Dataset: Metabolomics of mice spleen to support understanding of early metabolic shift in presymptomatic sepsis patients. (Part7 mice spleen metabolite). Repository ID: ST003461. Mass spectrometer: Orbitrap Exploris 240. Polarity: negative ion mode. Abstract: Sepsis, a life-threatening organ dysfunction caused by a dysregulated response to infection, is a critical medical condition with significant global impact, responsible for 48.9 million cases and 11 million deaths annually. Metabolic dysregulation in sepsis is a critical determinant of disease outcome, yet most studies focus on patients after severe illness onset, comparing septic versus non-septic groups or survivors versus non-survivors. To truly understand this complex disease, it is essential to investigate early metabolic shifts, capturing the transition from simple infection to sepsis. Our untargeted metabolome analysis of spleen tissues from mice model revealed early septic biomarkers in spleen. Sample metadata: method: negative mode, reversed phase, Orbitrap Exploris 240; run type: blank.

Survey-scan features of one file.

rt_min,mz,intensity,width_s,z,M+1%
6.87,477.778,2.8e4,13,-,-
6.87,186.934,2.4e4,19,-,-
6.87,258.864,2.3e4,7,-,-
6.88,378.845,2.2e4,15,-,-
6.91,357.128,9.4e4,3,-,-
6.91,243.135,7.6e4,3,-,-
6.91,257.906,2.9e4,41,-,-
6.91,208.851,2.5e4,5,-,-
6.91,267.935,2.5e4,29,-,-
6.92,245.887,6.9e4,55,-,-
6.92,270.971,5.1e4,52,-,-
6.92,294.880,3.1e4,71,-,-
6.92,190.933,2.4e4,6,-,-
6.93,154.974,4.0e4,63,-,-
6.93,94.917,3.0e4,31,-,-
6.93,87.925,2.6e4,34,-,-
6.93,159.878,2.3e4,49,-,-
6.94,212.921,2.6e4,9,-,-
6.95,131.071,3.2e4,33,-,-
6.95,483.792,2.7e4,33,-,-
6.95,175.961,2.6e4,7,-,-
6.95,342.854,2.5e4,11,-,-
6.96,384.175,9.9e4,3,-,-
6.96,102.934,5.8e4,15,-,-
6.96,333.178,5.0e4,3,-,-
6.96,619.766,2.7e4,20,-,-
6.97,514.325,4.9e4,3,-,-
6.97,276.874,2.2e4,7,-,-
6.98,754.740,2.5e4,7,-,-
7.01,151.884,6.3e4,34,-,-
7.01,126.905,2.9e4,40,-,-
7.01,480.793,2.2e4,29,-,-
7.02,199.044,5.5e4,3,-,-
7.03,180.989,1.0e5,5,-,-
7.03,155.897,4.9e4,37,-,-
7.03,263.866,2.9e4,27,-,-
7.03,111.020,2.3e4,10,-,-
7.03,255.822,2.3e4,7,-,-
7.04,243.124,5.0e4,2,-,-
7.04,289.895,4.0e4,38,-,-
